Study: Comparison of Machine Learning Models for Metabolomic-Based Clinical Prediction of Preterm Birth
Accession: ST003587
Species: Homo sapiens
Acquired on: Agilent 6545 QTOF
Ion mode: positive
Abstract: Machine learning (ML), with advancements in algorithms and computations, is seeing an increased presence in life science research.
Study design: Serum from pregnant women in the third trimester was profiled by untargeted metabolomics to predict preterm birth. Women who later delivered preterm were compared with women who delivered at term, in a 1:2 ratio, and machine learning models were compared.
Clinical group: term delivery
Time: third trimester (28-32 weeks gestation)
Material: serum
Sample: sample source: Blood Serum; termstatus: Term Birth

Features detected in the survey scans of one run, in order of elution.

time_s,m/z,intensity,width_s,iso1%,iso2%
196,283.165,1.1e3,10,-,-
196,175.034,7.3e2,3,-,-
196,224.164,7.2e2,4,-,-
196,404.215,2.5e3,3,23,-
196,303.141,2.1e3,6,-,-
196,220.146,1.9e3,4,-,-
196,491.655,6.2e2,3,-,-
196,222.144,5.7e2,4,-,-
196,153.052,5.3e2,5,-,-
197,164.069,8.3e2,8,-,-
197,249.064,6.7e2,4,-,-
197,109.101,5.1e2,4,-,-
197,185.115,2.2e3,4,-,-
197,302.128,5.9e2,10,-,-
198,250.104,1.9e3,4,15,-
198,189.075,8.9e2,7,-,-
198,222.112,5.2e2,12,-,-
198,245.185,8.2e2,3,-,-
198,194.078,7.7e2,5,-,-
198,309.180,7.0e2,4,-,-
198,212.096,6.2e2,13,-,-
199,184.133,5.9e2,4,-,-
199,209.079,3.5e3,4,10,-
199,191.093,1.6e3,3,-,-
199,187.076,1.0e3,2,-,-
199,152.107,7.8e2,4,-,-
200,225.073,2.4e3,6,-,-
200,243.120,8.0e2,7,-,-
200,197.128,7.6e2,3,-,-
200,192.099,7.7e2,3,-,-
200,280.128,6.0e2,3,-,-
200,199.058,1.7e3,4,-,-
200,180.101,7.1e2,5,-,-
201,582.298,3.1e3,3,25,-
201,195.074,2.1e3,3,-,-
201,287.109,1.2e3,4,-,-
201,111.081,7.7e2,13,-,-
201,115.076,6.5e2,4,-,-
201,273.130,5.5e2,6,-,-
201,182.079,1.9e3,4,-,-
